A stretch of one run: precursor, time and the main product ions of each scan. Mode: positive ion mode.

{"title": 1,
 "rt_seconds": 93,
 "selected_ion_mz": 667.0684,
 "peakList": [[173.076, 8], [248.921, 10], [290.935, 9], [331.031, 8], [417.961, 7], [587.253, 7], [621.967, 7], [622.033, 100], [623.039, 24], [624.035, 6]]}

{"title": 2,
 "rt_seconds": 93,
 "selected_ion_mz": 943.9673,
 "peakList": [[206.139, 58], [228.120, 81], [300.040, 76], [583.758, 55], [658.648, 70], [727.789, 27], [875.513, 100]]}

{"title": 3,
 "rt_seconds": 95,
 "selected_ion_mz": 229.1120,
 "peakList": [[84.044, 9], [118.087, 29], [118.116, 7], [131.105, 5], [132.102, 8], [183.114, 100], [184.122, 7], [186.960, 7], [211.103, 6], [224.106, 6]]}

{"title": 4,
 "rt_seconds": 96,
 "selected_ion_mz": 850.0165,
 "peakList": [[215.088, 16], [228.123, 29], [383.175, 10], [431.943, 17], [432.918, 13], [563.959, 11], [655.981, 17], [807.991, 100], [808.049, 29], [809.007, 20]]}

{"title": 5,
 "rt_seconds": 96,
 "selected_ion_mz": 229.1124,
 "peakList": [[84.044, 20], [118.087, 67], [137.135, 16], [138.089, 16], [159.963, 18], [165.018, 17], [175.144, 15], [182.979, 13], [183.113, 100], [211.107, 12]]}

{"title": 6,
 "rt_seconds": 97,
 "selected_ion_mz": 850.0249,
 "peakList": [[228.908, 18], [243.939, 20], [319.928, 15], [328.970, 24], [459.051, 21], [583.979, 15], [626.065, 18], [676.016, 20], [752.034, 19], [808.007, 100]]}

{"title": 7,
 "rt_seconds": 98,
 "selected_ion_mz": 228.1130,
 "peakList": [[116.067, 38], [141.956, 30], [183.115, 100], [186.953, 57], [186.982, 26], [187.958, 53], [204.964, 58], [209.188, 25], [211.104, 52], [219.140, 75]]}

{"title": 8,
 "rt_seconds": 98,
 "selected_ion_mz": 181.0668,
 "peakList": [[124.049, 91], [139.953, 100], [141.956, 92]]}

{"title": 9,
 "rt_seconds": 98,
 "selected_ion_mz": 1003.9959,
 "peakList": [[226.103, 13], [303.946, 11], [358.948, 10], [475.903, 5], [765.819, 9], [866.598, 9], [872.653, 5], [943.994, 100], [944.992, 10], [945.061, 10]]}

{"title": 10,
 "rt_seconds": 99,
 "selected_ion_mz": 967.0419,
 "peakList": [[248.912, 2], [321.937, 2], [565.966, 2], [677.971, 4], [743.049, 1], [789.989, 11], [922.008, 100], [922.117, 3], [923.012, 21], [924.018, 5]]}

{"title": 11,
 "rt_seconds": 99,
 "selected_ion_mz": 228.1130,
 "peakList": [[164.914, 45], [183.119, 33], [186.954, 100], [191.178, 25], [204.962, 51]]}

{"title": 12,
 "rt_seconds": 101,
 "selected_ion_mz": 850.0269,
 "peakList": [[166.043, 25], [228.119, 36], [391.935, 18], [444.751, 17], [471.952, 21], [543.974, 27], [676.001, 34], [746.385, 20], [807.996, 100], [808.062, 28]]}

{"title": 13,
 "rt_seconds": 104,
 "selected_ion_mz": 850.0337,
 "peakList": [[98.019, 33], [230.923, 27], [440.790, 24], [474.677, 25], [675.980, 27], [694.001, 26], [784.891, 25], [807.999, 100], [808.989, 31], [850.043, 61]]}

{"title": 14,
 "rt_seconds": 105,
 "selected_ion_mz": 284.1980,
 "peakList": [[85.101, 24], [167.080, 28], [171.155, 21], [221.105, 45], [226.106, 10], [239.151, 100], [240.154, 24], [241.196, 26], [249.033, 16], [267.021, 20]]}

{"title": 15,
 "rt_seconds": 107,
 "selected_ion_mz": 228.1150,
 "peakList": [[93.013, 100], [116.051, 24], [161.079, 97], [164.922, 65], [182.207, 66], [203.962, 94], [226.105, 99]]}

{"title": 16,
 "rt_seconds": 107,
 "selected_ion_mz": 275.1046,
 "peakList": [[107.069, 80], [183.181, 100], [185.184, 94], [257.899, 31]]}

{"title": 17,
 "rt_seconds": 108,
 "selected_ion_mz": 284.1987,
 "peakList": [[111.115, 17], [139.114, 19], [177.110, 16], [221.102, 8], [239.150, 100], [239.283, 6], [240.152, 17], [242.948, 16], [247.027, 11], [267.264, 15]]}

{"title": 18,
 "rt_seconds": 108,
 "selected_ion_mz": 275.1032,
 "peakList": [[100.121, 100], [184.012, 48], [190.971, 39], [217.097, 82], [255.084, 67], [257.202, 51], [257.252, 37], [260.109, 40], [273.164, 53]]}

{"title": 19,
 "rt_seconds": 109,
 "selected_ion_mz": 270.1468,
 "peakList": [[133.086, 17], [173.084, 20], [224.033, 21], [228.980, 11], [253.130, 100]]}

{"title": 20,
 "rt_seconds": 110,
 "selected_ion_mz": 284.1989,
 "peakList": [[85.102, 7], [156.966, 8], [177.114, 9], [195.131, 11], [201.865, 8], [223.171, 12], [226.108, 9], [239.151, 100], [240.148, 13], [262.033, 10]]}

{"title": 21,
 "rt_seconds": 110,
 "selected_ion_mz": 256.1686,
 "peakList": [[89.059, 11], [111.043, 6], [133.089, 17], [173.130, 12], [177.110, 16], [205.910, 11], [211.082, 9], [215.201, 8], [238.894, 7], [239.148, 100]]}

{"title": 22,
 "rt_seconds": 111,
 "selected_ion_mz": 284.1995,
 "peakList": [[89.059, 11], [115.079, 10], [133.086, 46], [152.072, 8], [224.086, 10], [239.149, 100], [239.188, 12], [239.241, 12], [240.153, 10], [243.244, 15]]}

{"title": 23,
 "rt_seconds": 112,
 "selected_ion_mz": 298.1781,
 "peakList": [[210.101, 20], [221.226, 14], [253.129, 100], [254.129, 15], [257.247, 24], [279.102, 14], [281.842, 20], [283.176, 46], [284.159, 20], [296.152, 15]]}

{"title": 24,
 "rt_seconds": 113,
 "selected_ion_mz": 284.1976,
 "peakList": [[83.044, 16], [133.085, 19], [135.119, 23], [205.038, 15], [222.881, 18], [223.128, 24], [228.121, 20], [239.149, 100], [243.232, 18], [260.868, 14]]}

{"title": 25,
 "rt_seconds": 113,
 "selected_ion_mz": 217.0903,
 "peakList": [[144.081, 100]]}

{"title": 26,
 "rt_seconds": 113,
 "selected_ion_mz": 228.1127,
 "peakList": [[151.035, 92], [180.040, 100], [211.017, 79]]}

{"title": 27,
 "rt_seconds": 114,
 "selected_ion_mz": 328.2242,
 "peakList": [[176.124, 12], [198.072, 16], [248.110, 17], [268.270, 16], [283.176, 100], [285.209, 20], [286.281, 17], [303.183, 14], [304.291, 9], [310.175, 17]]}

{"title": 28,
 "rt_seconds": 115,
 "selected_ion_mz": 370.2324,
 "peakList": [[132.097, 8], [172.860, 33], [174.109, 57], [176.124, 100], [203.077, 48], [244.080, 44], [254.987, 31], [301.050, 88], [328.260, 17], [354.222, 56]]}

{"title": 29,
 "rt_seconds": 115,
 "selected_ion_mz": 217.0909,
 "peakList": [[130.059, 7], [140.079, 5], [144.080, 100], [144.109, 6], [145.073, 7], [154.991, 7], [171.089, 11], [172.096, 5], [173.117, 6], [183.100, 6]]}

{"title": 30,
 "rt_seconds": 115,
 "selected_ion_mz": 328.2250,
 "peakList": [[86.097, 24], [177.114, 31], [238.890, 22], [247.121, 22], [247.140, 27], [272.060, 37], [283.177, 100], [285.165, 23], [285.275, 17]]}

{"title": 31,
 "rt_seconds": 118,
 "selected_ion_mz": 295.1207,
 "peakList": [[91.055, 29], [120.079, 60], [136.075, 22], [149.068, 35], [166.089, 100], [182.079, 30], [198.966, 28], [246.031, 22], [272.071, 26], [279.109, 38]]}

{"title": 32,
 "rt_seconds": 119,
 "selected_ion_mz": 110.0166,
 "peakList": [[81.521, 31], [83.000, 12], [89.511, 48], [97.504, 5], [98.510, 100], [110.020, 46]]}

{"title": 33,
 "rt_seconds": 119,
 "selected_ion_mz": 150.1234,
 "peakList": [[119.089, 14], [121.039, 17], [131.998, 19], [150.127, 100]]}

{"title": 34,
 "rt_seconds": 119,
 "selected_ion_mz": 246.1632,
 "peakList": [[186.930, 72], [187.093, 100], [214.154, 96]]}

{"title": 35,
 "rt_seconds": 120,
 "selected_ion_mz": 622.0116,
 "peakList": [[149.949, 41], [254.919, 36], [269.936, 35], [289.953, 35], [393.975, 50], [416.968, 36], [420.321, 37], [502.908, 36], [540.008, 100], [618.066, 44]]}

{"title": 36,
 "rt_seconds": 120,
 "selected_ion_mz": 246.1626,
 "peakList": [[85.025, 100], [135.073, 64], [162.935, 72], [178.985, 74], [189.112, 47]]}

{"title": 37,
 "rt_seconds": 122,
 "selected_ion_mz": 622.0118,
 "peakList": [[227.925, 47], [229.923, 37], [267.938, 43], [289.942, 37], [393.969, 68], [407.741, 36], [444.517, 38], [540.014, 100], [558.008, 42], [565.359, 48]]}

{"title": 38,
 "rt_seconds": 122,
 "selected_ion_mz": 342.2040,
 "peakList": [[116.066, 32], [131.064, 28], [163.081, 39], [221.898, 24], [234.184, 26], [263.152, 100], [279.141, 36], [281.090, 18], [295.007, 16], [297.163, 62]]}

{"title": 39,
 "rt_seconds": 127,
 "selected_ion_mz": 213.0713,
 "peakList": [[98.000, 14], [121.029, 100], [154.139, 9], [195.149, 17]]}

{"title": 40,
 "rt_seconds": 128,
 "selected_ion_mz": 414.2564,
 "peakList": [[225.101, 59], [226.109, 62], [263.154, 57], [264.176, 73], [265.167, 67], [281.113, 100], [318.780, 64], [326.072, 58], [333.199, 73], [397.200, 66]]}

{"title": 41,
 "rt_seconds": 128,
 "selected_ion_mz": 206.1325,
 "peakList": [[84.958, 50], [130.088, 57], [188.126, 100]]}

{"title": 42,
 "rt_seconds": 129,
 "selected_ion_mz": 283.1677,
 "peakList": [[89.061, 50], [108.088, 15], [129.094, 14], [133.085, 100], [133.105, 22], [134.089, 18], [177.071, 14], [177.111, 72], [178.115, 16], [267.148, 16]]}

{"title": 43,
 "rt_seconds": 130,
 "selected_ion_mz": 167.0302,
 "peakList": [[84.961, 9], [105.036, 14], [123.045, 19], [131.106, 30], [143.989, 11], [149.023, 22], [149.096, 11], [149.118, 68], [155.035, 3], [167.033, 100]]}

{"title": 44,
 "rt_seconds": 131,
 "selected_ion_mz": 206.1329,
 "peakList": [[76.074, 31], [97.070, 43], [98.100, 47], [102.055, 100], [113.071, 53], [121.014, 46], [149.025, 82], [170.118, 36], [188.127, 56], [189.099, 35]]}

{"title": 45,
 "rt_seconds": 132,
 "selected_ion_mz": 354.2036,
 "peakList": [[136.071, 17], [160.100, 32], [171.105, 23], [182.082, 21], [204.121, 31], [235.091, 24], [259.073, 27], [310.182, 100], [320.181, 18], [336.200, 24]]}

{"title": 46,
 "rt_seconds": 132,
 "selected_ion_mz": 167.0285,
 "peakList": [[105.033, 59], [131.112, 71], [132.070, 25], [149.020, 67], [149.117, 100]]}

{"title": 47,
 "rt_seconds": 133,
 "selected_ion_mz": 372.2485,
 "peakList": [[126.112, 12], [160.099, 22], [264.163, 13], [292.171, 20], [327.201, 100], [327.235, 21], [328.205, 23], [354.135, 14], [354.211, 54], [355.205, 20]]}

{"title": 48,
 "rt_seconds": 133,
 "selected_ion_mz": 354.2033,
 "peakList": [[110.097, 25], [176.137, 24], [204.124, 100], [205.038, 17], [205.123, 15], [226.129, 22], [253.282, 19], [292.179, 33], [336.209, 31], [337.040, 15]]}

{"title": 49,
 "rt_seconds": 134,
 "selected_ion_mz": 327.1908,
 "peakList": [[86.062, 26], [89.063, 35], [133.085, 100], [163.110, 28], [177.110, 40], [215.096, 47], [221.143, 51], [286.276, 35], [293.161, 38], [300.114, 32]]}

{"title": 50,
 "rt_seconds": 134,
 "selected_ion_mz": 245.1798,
 "peakList": [[86.096, 21], [204.910, 15], [222.037, 10], [229.146, 3], [245.184, 100]]}

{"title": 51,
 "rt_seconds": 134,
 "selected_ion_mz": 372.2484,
 "peakList": [[116.071, 15], [177.112, 8], [248.156, 8], [327.201, 100], [327.259, 8], [328.214, 8], [336.199, 13], [354.209, 12], [355.216, 12], [357.204, 8]]}

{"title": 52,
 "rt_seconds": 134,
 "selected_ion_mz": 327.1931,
 "peakList": [[120.081, 28], [133.090, 100], [134.096, 43], [173.080, 33], [177.112, 59], [205.146, 27], [213.172, 37], [283.178, 36], [285.280, 37], [310.284, 27]]}

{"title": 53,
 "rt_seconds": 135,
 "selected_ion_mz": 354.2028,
 "peakList": [[116.068, 38], [150.128, 22], [160.095, 76], [196.062, 20], [204.120, 54], [220.156, 43], [248.153, 100], [293.192, 24], [327.219, 21], [336.199, 63]]}

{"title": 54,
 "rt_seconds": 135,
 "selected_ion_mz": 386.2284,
 "peakList": [[128.070, 34], [133.080, 34], [172.093, 36], [175.113, 36], [306.200, 32], [322.188, 57], [327.197, 34], [341.177, 100], [359.028, 38], [368.238, 34]]}

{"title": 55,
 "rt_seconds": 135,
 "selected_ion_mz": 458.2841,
 "peakList": [[115.094, 43], [147.077, 26], [220.153, 32], [244.143, 29], [264.185, 100], [279.080, 31], [281.064, 37], [308.204, 53], [403.171, 46], [418.919, 37]]}

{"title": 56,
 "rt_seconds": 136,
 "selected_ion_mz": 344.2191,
 "peakList": [[89.059, 11], [133.085, 27], [134.090, 4], [140.073, 3], [177.113, 9], [201.119, 3], [327.202, 100], [327.253, 2], [328.205, 14], [329.205, 4]]}

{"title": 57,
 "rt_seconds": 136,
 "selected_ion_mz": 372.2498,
 "peakList": [[116.068, 8], [187.109, 7], [235.160, 9], [248.150, 7], [282.067, 6], [327.201, 100], [328.211, 23], [354.215, 38], [355.340, 7], [357.211, 6]]}

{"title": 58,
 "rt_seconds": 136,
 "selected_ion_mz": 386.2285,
 "peakList": [[89.058, 23], [102.052, 23], [235.121, 25], [295.186, 41], [340.206, 23], [341.191, 100], [350.172, 32], [368.228, 25], [377.684, 39], [384.230, 24]]}

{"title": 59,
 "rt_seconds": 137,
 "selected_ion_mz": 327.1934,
 "peakList": [[133.086, 100], [142.122, 33], [177.112, 53], [209.094, 31], [239.130, 20], [239.153, 45], [283.182, 42], [293.042, 50], [325.276, 33]]}

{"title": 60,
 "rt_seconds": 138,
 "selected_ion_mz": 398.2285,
 "peakList": [[157.084, 20], [160.065, 20], [160.098, 42], [204.121, 100], [326.222, 31], [336.209, 25], [354.213, 23], [363.210, 21], [370.238, 36], [380.217, 24]]}

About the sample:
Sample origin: Homo sapiens
Acquired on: maXis
Preparation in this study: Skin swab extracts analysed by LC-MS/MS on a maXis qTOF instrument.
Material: skin swab extract
Dataset: skin swabs
Keywords: skin swabs, lesions
